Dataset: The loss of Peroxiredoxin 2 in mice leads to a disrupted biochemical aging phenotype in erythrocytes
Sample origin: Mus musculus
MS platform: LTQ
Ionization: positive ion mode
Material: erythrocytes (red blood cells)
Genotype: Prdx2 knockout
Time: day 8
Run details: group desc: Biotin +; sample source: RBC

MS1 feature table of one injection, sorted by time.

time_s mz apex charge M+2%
375 885.1 1.4e4 - -
375 827.6 7.0e4 - -
375 825.3 5.7e4 - -
375 851.3 5.4e4 - -
375 304.1 4.6e4 - -
375 519.1 4.6e4 - -
375 362.1 4.2e4 - -
375 586.3 3.7e4 - -
375 294.2 3.5e4 - -
375 301.2 3.2e4 - -
375 528.4 3.1e4 - -
375 450.2 2.9e4 - -
375 259.2 2.6e4 - -
375 847.6 2.6e4 - -
375 480.1 2.4e4 - -
375 822.5 2.1e4 - -
375 630.3 2.0e4 - -
375 885.8 1.9e4 - -
375 429.5 1.8e4 - -
375 430.3 1.8e4 - -
375 688.1 1.8e4 - -
375 759.4 1.8e4 - -
375 741.3 1.7e4 - -
375 524.0 1.7e4 - -
375 380.3 1.5e4 - -
375 451.1 1.5e4 - -
375 341.2 1.4e4 - -
375 747.4 1.4e4 - -
375 749.5 1.3e4 - -
375 871.2 1.2e4 - -
375 563.4 1.1e4 - -
375 576.1 1.1e4 - -
376 179.1 5.5e4 - -
376 850.4 4.1e4 - -
376 650.2 3.9e4 - -
376 285.2 3.7e4 - -
376 311.4 3.6e4 - -
376 403.3 3.3e4 - -
376 432.3 3.1e4 - -
376 873.9 2.9e4 - -
376 504.3 2.7e4 - -
376 103.2 2.6e4 - -
376 300.2 2.5e4 - -
376 838.2 2.4e4 - -
376 665.8 2.4e4 - -
376 389.2 2.3e4 - -
376 461.4 2.2e4 - -
376 837.3 2.1e4 - -
376 529.2 2.1e4 - -
376 357.3 2.0e4 - -
376 551.9 2.0e4 - -
376 749.0 2.0e4 - -
376 476.4 1.9e4 - -
376 477.4 1.9e4 - -
376 906.3 1.6e4 - -
376 494.1 1.3e4 - -
376 538.5 1.3e4 - -
376 365.1 1.3e4 - -
376 116.2 1.3e4 - -
376 381.3 1.1e4 - -
376 637.4 9.7e3 - -
376 787.5 9.5e3 - -
376 503.2 5.0e4 - -
376 826.7 4.8e4 - -
376 318.9 3.2e4 - -
376 739.4 2.9e4 - -
376 322.0 2.7e4 - -
376 321.1 2.2e4 - -
376 312.8 2.2e4 - -
376 289.0 2.1e4 - -
376 792.4 1.9e4 1 -
376 789.3 1.8e4 - -
376 266.1 1.6e4 - -
376 617.4 1.4e4 - -
376 358.2 1.3e4 - -
376 635.3 1.3e4 - -
376 772.5 1.1e4 - -
376 371.1 1.1e4 - -
376 710.2 8.9e3 - -
376 711.7 7.7e3 - -
377 477.8 6.4e4 - -
377 723.1 4.3e4 - -
377 100.2 3.7e4 - -
377 213.0 3.7e4 - -
377 255.1 3.6e4 - -
377 220.1 3.2e4 - -
377 257.1 2.8e4 - -
377 802.1 2.8e4 - -
377 532.1 2.2e4 - -
377 875.3 1.9e4 - -
377 849.5 1.9e4 - -
377 540.2 1.8e4 - -
377 535.5 1.4e4 - -
377 351.8 1.1e4 - -
377 537.4 8.5e3 - -
377 826.2 5.3e4 - -
377 332.0 2.9e4 - -
377 291.2 2.4e4 - -
377 379.4 1.8e4 - -
377 609.9 1.6e4 - -
377 796.9 1.6e4 - -
377 500.0 1.4e4 - -
377 467.0 1.3e4 - -
377 900.4 1.3e4 - -
377 487.3 1.3e4 - -
377 801.2 1.1e4 - -
377 584.2 8.9e3 - -
377 600.3 8.3e3 - -
377 296.0 3.2e4 - -
377 832.0 2.9e4 - -
377 293.2 2.2e4 - -
377 548.3 1.8e4 - -
377 506.6 1.6e4 - -
377 509.0 1.4e4 - -
377 573.4 1.1e4 - -
378 383.3 3.6e4 - -
378 570.3 1.1e4 - -
378 809.2 1.0e4 - -
378 784.2 8.4e3 - -
378 546.2 2.5e4 - -
378 366.7 1.8e4 - -
378 319.8 1.7e4 - -
378 305.9 1.4e4 - -
378 505.2 1.1e4 - -
378 572.3 8.4e3 - -
379 219.1 2.5e4 - -
379 349.1 1.3e4 - -
379 530.3 8.6e3 - -
379 224.0 4.9e4 - -
379 114.2 4.5e4 - -
379 242.1 2.2e4 - -
379 292.1 2.1e4 - -
379 314.1 1.8e4 - -
379 372.4 1.6e4 - -
379 578.0 9.1e3 - -
379 247.0 3.7e4 - -
379 244.1 2.3e4 - -
379 249.1 1.6e4 - -
380 229.1 5.8e4 - -
380 230.1 3.1e4 - -
380 302.0 2.5e4 - -
380 274.1 2.3e4 - -
380 267.1 2.0e4 - -
380 275.2 1.3e4 - -
380 431.1 8.2e3 - -
380 620.1 6.7e3 - -
380 105.1 4.9e4 - -
380 192.0 4.1e4 - -
380 188.1 3.4e4 - -
380 256.2 3.3e4 - -
380 190.1 3.0e4 - -
380 251.1 3.0e4 - -
380 225.0 2.9e4 - -
380 297.1 2.8e4 - -
380 288.1 2.7e4 - -
380 227.1 2.5e4 - -
380 269.2 2.5e4 - -
380 287.1 2.5e4 - -
380 214.1 2.5e4 - -
380 258.1 2.4e4 - -
380 241.1 2.3e4 - -
380 132.2 2.2e4 - -
380 239.1 2.2e4 - -
380 316.1 2.1e4 - -
380 281.1 2.1e4 - -
380 262.0 2.0e4 - -
380 317.1 1.9e4 - -
380 376.0 1.5e4 - -
380 428.3 1.2e4 - -
380 361.3 1.0e4 - -
380 350.1 8.2e3 - -
381 147.1 6.5e4 - -
381 178.0 4.8e4 - -
381 130.2 4.4e4 - -
381 245.2 4.2e4 - -
381 286.1 3.3e4 - -
381 272.1 2.9e4 - -
381 228.1 2.6e4 - -
381 243.1 2.2e4 - -
381 468.9 1.6e4 - -
381 345.9 1.2e4 - -
381 106.2 1.1e4 - -
381 346.9 1.0e4 - -
381 436.4 8.6e3 - -
381 183.1 5.1e4 - -
381 123.2 4.4e4 - -
381 412.7 3.4e4 - -
381 300.0 3.4e4 - -
381 340.2 2.5e4 - -
381 294.0 1.8e4 - -
381 461.9 8.3e3 - -
381 473.9 6.9e3 - -
381 217.1 3.9e4 - -
381 295.0 3.4e4 - -
381 362.0 8.4e3 - -
381 351.1 7.7e3 - -
381 379.5 6.8e3 - -
382 212.1 4.3e4 - -
382 385.3 3.5e4 - -
382 215.1 2.9e4 - -
382 231.1 2.7e4 - -
382 146.1 2.4e4 - -
382 134.2 2.4e4 - -
382 329.0 2.4e4 - -
382 327.3 1.9e4 - -
382 344.1 1.6e4 - -
382 429.1 1.3e4 - -
382 335.3 1.3e4 - -
382 347.2 1.2e4 - -
382 438.5 1.0e4 - -
382 450.4 9.4e3 - -
382 171.2 5.0e4 - -
382 193.2 3.8e4 - -
382 309.0 3.2e4 - -
382 329.4 3.0e4 - -
382 363.9 1.8e4 - -
382 433.1 1.4e4 - -
382 416.6 1.3e4 - -
382 333.1 1.2e4 - -
382 427.9 1.1e4 - -
382 578.0 7.2e3 - -
383 298.0 2.7e4 - -
383 378.3 1.1e4 - -
383 496.0 7.7e3 - -
383 802.3 7.2e3 - -
383 805.1 7.0e4 - -
383 163.1 6.5e4 - -
383 526.2 2.7e4 - -
383 390.5 2.6e4 - -
383 226.1 2.2e4 - -
383 237.1 1.7e4 - -
383 806.9 1.3e4 - -
383 421.8 9.1e3 - -
383 539.7 9.1e3 - -
383 335.0 7.7e3 - -
383 310.0 2.3e4 - -
383 253.1 2.0e4 - -
383 276.1 1.3e4 - -
383 376.4 9.6e3 - -
384 259.9 3.4e4 - -
384 375.4 2.2e4 - -
384 363.2 1.7e4 - -
384 140.2 1.6e4 - -
384 353.2 1.5e4 - -
384 432.2 7.9e3 - -
384 465.0 7.8e3 - -
384 448.0 7.3e3 - -
384 805.9 3.9e4 - -
384 133.1 2.6e4 - -
384 363.6 1.8e4 - -
384 606.9 1.0e4 1 -
384 432.5 8.3e3 - -
385 250.0 1.7e4 - -
385 319.1 1.2e4 - -
385 364.8 8.6e3 - -
385 440.7 7.0e3 - -
385 360.8 7.0e3 - -
385 446.0 7.0e3 - -
385 363.9 8.8e3 - -
385 435.2 7.6e3 - -
385 299.0 2.8e4 - -
385 128.2 1.8e4 - -
386 366.2 1.1e4 - -
386 373.1 8.9e3 - -
387 143.2 2.7e4 - -
387 416.2 8.7e3 - -
387 482.8 1.4e4 - -
387 377.6 1.2e4 - -
387 406.3 9.5e3 - -
387 343.2 9.0e3 - -
387 453.2 7.8e3 - -
387 305.9 7.0e3 - -
387 370.3 1.9e4 - -
387 376.1 7.7e3 - -
388 170.1 3.7e4 - -
388 122.2 1.1e4 - -
388 804.7 2.2e4 - -
388 138.2 2.2e4 - -
388 371.2 1.2e4 - -
389 359.2 7.7e3 - -
389 496.8 7.1e3 - -
389 369.3 4.3e4 - -
389 127.2 4.3e4 - -
389 211.0 3.7e4 - -
389 162.1 2.9e4 - -
389 216.1 2.5e4 - -
389 118.2 2.0e4 - -
389 405.3 1.0e4 - -
389 362.1 7.8e3 - -
389 441.5 7.7e3 - -
389 365.2 7.0e3 - -
389 141.2 2.3e4 - -
389 410.1 2.1e4 - -
389 409.2 1.8e4 - -
389 156.2 1.8e4 - -
389 540.1 9.2e3 - -
389 372.6 8.8e3 - -
389 439.3 7.8e3 - -
390 144.2 1.9e4 - -
390 125.2 1.4e4 - -
390 377.8 1.3e4 - -
390 142.2 1.2e4 - -
390 346.6 9.0e3 - -
390 341.1 7.9e3 - -
390 411.7 4.1e4 - -
390 145.1 3.2e4 - -
391 159.1 2.8e4 - -
392 340.3 1.1e4 - -
393 390.6 1.4e4 - -
393 111.2 9.3e3 - -
393 321.3 7.3e3 - -
394 438.9 8.1e3 - -
394 345.2 7.0e3 - -
394 368.6 8.4e3 - -
394 400.4 8.2e3 - -
394 346.0 7.7e3 - -
396 410.9 2.0e4 - -
396 409.1 8.1e3 - -
396 116.2 2.2e4 - -
396 119.1 2.2e4 - -
396 406.1 7.0e3 - -
398 394.4 6.9e4 - -
399 336.3 9.4e3 - -
399 805.6 8.3e3 - -
400 368.7 9.9e3 - -
400 410.0 6.7e3 - -
402 148.1 4.9e4 - -
405 311.1 6.9e3 - -
406 126.2 2.4e4 - -
406 336.4 9.9e3 - -
408 339.1 6.7e3 - -
414 445.0 6.9e3 - -
417 259.4 1.1e4 - -
418 412.3 7.4e3 - -
421 370.4 7.7e3 - -
425 103.1 4.3e4 - -
425 130.1 3.1e4 - -
425 131.1 2.9e4 - -
425 120.2 2.9e4 - -
425 104.2 2.9e4 - -
425 106.2 1.6e4 - -
429 371.2 1.1e4 - -
431 410.9 8.8e3 - -
433 103.1 6.7e4 - -
433 145.1 5.8e4 - -
433 130.1 5.4e4 - -
433 104.1 5.1e4 - -
433 127.1 4.2e4 - -
433 143.1 4.1e4 - -
433 113.2 3.5e4 - -
433 115.1 3.5e4 - -
433 146.1 3.3e4 - -
433 120.1 2.9e4 - -
433 144.1 2.9e4 - -
433 101.1 2.8e4 - -
433 117.1 2.8e4 - -
433 132.1 2.7e4 - -
433 128.2 2.7e4 - -
433 158.1 2.5e4 - -
433 106.1 2.3e4 - -
433 162.1 2.2e4 - -
433 138.2 2.1e4 - -
433 160.1 1.9e4 - -
433 142.2 1.9e4 - -
433 116.2 1.9e4 - -
433 161.1 1.7e4 - -
433 111.1 1.5e4 - -
433 177.2 1.3e4 - -
433 122.2 1.3e4 - -
433 112.1 1.2e4 - -
433 126.2 1.1e4 - -
433 140.2 1.1e4 - -
433 110.2 8.9e3 - -
433 99.3 6.9e3 - -
433 270.3 7.5e3 - -
435 410.4 6.7e3 - -
436 394.4 4.8e4 - -
442 411.1 1.1e4 - -
444 110.2 6.9e3 - -
445 410.9 7.6e3 - -
